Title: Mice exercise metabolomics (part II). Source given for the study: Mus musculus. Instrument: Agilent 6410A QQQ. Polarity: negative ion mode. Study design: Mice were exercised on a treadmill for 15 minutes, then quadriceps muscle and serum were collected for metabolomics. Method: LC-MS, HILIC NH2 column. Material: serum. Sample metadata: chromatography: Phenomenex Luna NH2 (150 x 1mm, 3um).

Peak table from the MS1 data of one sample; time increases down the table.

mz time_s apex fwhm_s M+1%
259.921 1074 8.5e2 11 -
276.932 1074 6.7e2 29 -
268.904 1075 1.6e3 33 -
255.823 1075 1.2e3 6 -
274.882 1075 1.0e3 42 -
211.934 1075 9.8e2 14 -
173.960 1076 1.4e3 23 -
212.934 1076 8.9e2 14 -
470.261 1076 6.6e2 5 -
162.841 1077 1.7e3 61 -
283.266 1077 1.7e3 52 27
221.845 1077 6.5e2 44 -
160.844 1078 2.0e3 60 -
208.074 1078 6.6e2 14 -
164.838 1080 7.9e2 18 -
297.826 1081 1.3e3 38 -
290.911 1081 1.1e3 22 -
289.910 1082 1.1e3 10 -
299.820 1082 9.5e2 25 -
235.186 1082 7.9e2 20 -
488.283 1083 8.5e2 12 -
257.929 1084 1.1e3 15 -
313.910 1084 8.9e2 67 -
365.889 1084 8.6e2 9 -
334.150 1084 7.7e2 36 -
260.922 1084 7.0e2 20 -
513.288 1084 6.9e2 8 -
136.938 1085 1.9e3 92 -
196.906 1087 1.9e3 34 -
433.297 1087 1.3e3 107 -
311.909 1087 1.2e3 39 -
325.019 1088 1.4e3 31 29
219.850 1088 8.6e2 13 -
370.873 1088 7.6e2 40 -
297.822 1089 1.5e3 8 -
503.273 1089 1.2e3 11 -
219.846 1089 8.6e2 16 -
461.271 1089 8.5e2 42 -
248.045 1089 7.7e2 10 -
174.956 1090 1.6e3 8 -
335.902 1090 1.1e3 36 -
270.923 1090 7.1e2 6 -
444.245 1090 7.0e2 19 -
164.836 1090 7.0e2 20 -
335.906 1091 1.2e3 39 -
289.915 1091 1.1e3 10 -
299.820 1091 9.4e2 7 -
505.277 1091 8.6e2 30 -
271.163 1091 8.5e2 22 -
155.949 1091 8.3e2 31 -
501.263 1091 7.8e2 16 -
785.148 1092 1.0e3 13 -
337.901 1092 1.0e3 19 -
293.893 1092 7.1e2 22 -
513.297 1092 6.8e2 26 -
314.909 1093 1.6e3 44 -
261.059 1093 1.1e3 47 -
461.274 1093 9.1e2 19 -
440.873 1093 8.8e2 35 -
199.169 1093 6.6e2 15 -
489.273 1094 1.2e3 7 -
257.925 1094 9.6e2 15 -
212.933 1094 8.1e2 13 -
365.895 1094 6.9e2 11 -
366.893 1095 1.7e3 14 -
249.037 1095 1.7e3 18 -
332.917 1095 1.1e3 10 -
449.294 1095 7.2e2 10 -
173.961 1096 1.3e3 15 -
134.899 1096 1.2e3 11 -
255.826 1096 1.0e3 9 -
338.900 1096 8.7e2 33 -
330.922 1097 2.1e3 17 -
370.868 1097 9.3e2 27 -
283.268 1098 1.9e3 19 -
276.936 1098 7.2e2 41 -
233.067 1098 6.9e2 9 -
156.949 1098 6.9e2 9 -
257.822 1099 1.4e3 29 -
290.906 1099 7.0e2 9 -
488.283 1099 6.6e2 12 -
248.974 1100 2.2e3 8 -
396.867 1100 1.6e3 74 -
289.910 1100 1.0e3 10 -
297.823 1100 8.8e2 8 -
235.182 1100 6.9e2 6 -
176.045 1101 9.7e2 4 -
208.072 1101 6.9e2 27 -
501.268 1101 6.6e2 13 -
199.805 1102 1.6e3 20 -
330.919 1102 1.2e3 8 -
474.843 1102 8.6e2 32 -
273.884 1102 6.5e2 20 -
162.839 1103 1.5e3 7 -
229.013 1103 1.1e3 8 -
534.942 1103 1.1e3 4 24
195.908 1103 8.7e2 31 -
291.085 1103 7.8e2 5 -
171.141 1103 7.7e2 11 -
174.061 1103 7.0e2 13 -
177.041 1104 2.1e3 8 -
272.885 1104 2.0e3 17 -
394.952 1104 1.9e3 4 -
134.895 1104 1.7e3 14 -
438.960 1104 1.7e3 6 -
257.008 1104 1.7e3 6 -
508.949 1104 1.5e3 4 -
378.993 1104 1.4e3 6 -
352.995 1104 1.4e3 8 -
312.970 1104 1.3e3 8 -
360.981 1104 1.3e3 8 -
558.065 1104 9.4e2 11 -
586.929 1104 6.5e2 5 -
573.023 1105 1.3e3 8 -
96.971 1105 1.0e3 6 -
259.024 1105 9.3e2 10 -
298.009 1105 7.8e2 7 -
968.003 1105 6.9e2 28 -
350.860 1105 6.9e2 20 -
138.980 1105 6.7e2 8 -
199.001 1106 1.9e3 6 -
354.958 1106 1.2e3 7 -
198.955 1106 8.7e2 5 -
1031.978 1106 8.7e2 12 -
450.951 1114 1.7e3 20 -
489.279 1114 1.2e3 11 -
73.033 1115 1.3e3 12 -
408.016 1115 9.9e2 8 -
433.299 1115 9.3e2 9 -
141.021 1115 6.6e2 23 -
213.006 1116 2.2e3 10 -
802.034 1116 1.6e3 10 46
214.999 1116 1.5e3 9 -
199.008 1116 1.0e3 7 -
820.045 1117 2.1e3 9 35
753.061 1117 1.7e3 8 55
310.011 1117 1.6e3 7 -
405.030 1117 6.8e2 7 -
780.024 1118 1.8e3 9 33
411.080 1118 1.2e3 18 -
174.060 1118 9.8e2 9 -
484.969 1118 6.7e2 9 -
822.014 1119 1.4e3 11 -
136.937 1119 1.0e3 6 -
657.975 1119 8.2e2 5 -
424.098 1119 7.2e2 10 -
362.054 1120 9.4e2 33 -
461.279 1120 9.1e2 10 -
208.075 1120 8.0e2 9 -
285.106 1120 7.4e2 7 -
59.017 1121 8.1e2 23 -
705.989 1121 7.8e2 15 -
199.045 1122 1.9e3 7 -
152.047 1122 8.7e2 7 -
449.292 1122 8.6e2 9 -
362.049 1122 8.6e2 12 -
115.081 1122 8.4e2 16 -
161.023 1122 7.8e2 8 -
928.062 1123 1.7e3 7 -
157.128 1123 1.4e3 9 -
416.103 1123 1.2e3 9 -
396.865 1123 7.8e2 7 -
430.118 1123 7.3e2 5 -
173.959 1124 1.4e3 6 -
433.297 1124 1.2e3 68 -
115.078 1124 9.3e2 41 -
90.020 1124 9.3e2 8 -
455.971 1124 8.2e2 8 -
312.908 1125 1.7e3 8 -
198.953 1125 1.5e3 10 -
199.805 1125 1.1e3 12 -
534.944 1125 6.7e2 8 -
171.144 1126 7.5e2 16 -
259.926 1126 6.8e2 8 -
444.242 1126 6.6e2 7 -
304.923 1127 2.1e3 5 -
365.941 1127 2.0e3 6 -
134.897 1127 1.6e3 36 -
392.961 1127 1.5e3 7 -
348.927 1127 8.8e2 7 -
285.100 1127 8.2e2 13 -
195.814 1128 1.9e3 20 -
162.844 1128 1.8e3 9 -
283.271 1128 1.6e3 9 25
262.968 1128 1.5e3 8 -
174.957 1128 1.4e3 14 -
96.974 1128 1.4e3 9 -
185.110 1128 1.2e3 11 -
522.895 1128 8.9e2 6 -
173.961 1129 1.1e3 17 -
208.077 1129 7.0e2 9 -
705.998 1129 6.6e2 6 -
299.820 1131 9.2e2 23 -
261.060 1131 8.3e2 7 -
199.806 1132 1.4e3 5 -
332.916 1132 8.2e2 34 -
449.289 1132 7.9e2 11 -
152.990 1132 7.7e2 9 -
249.035 1133 1.1e3 21 -
310.918 1134 1.6e3 7 -
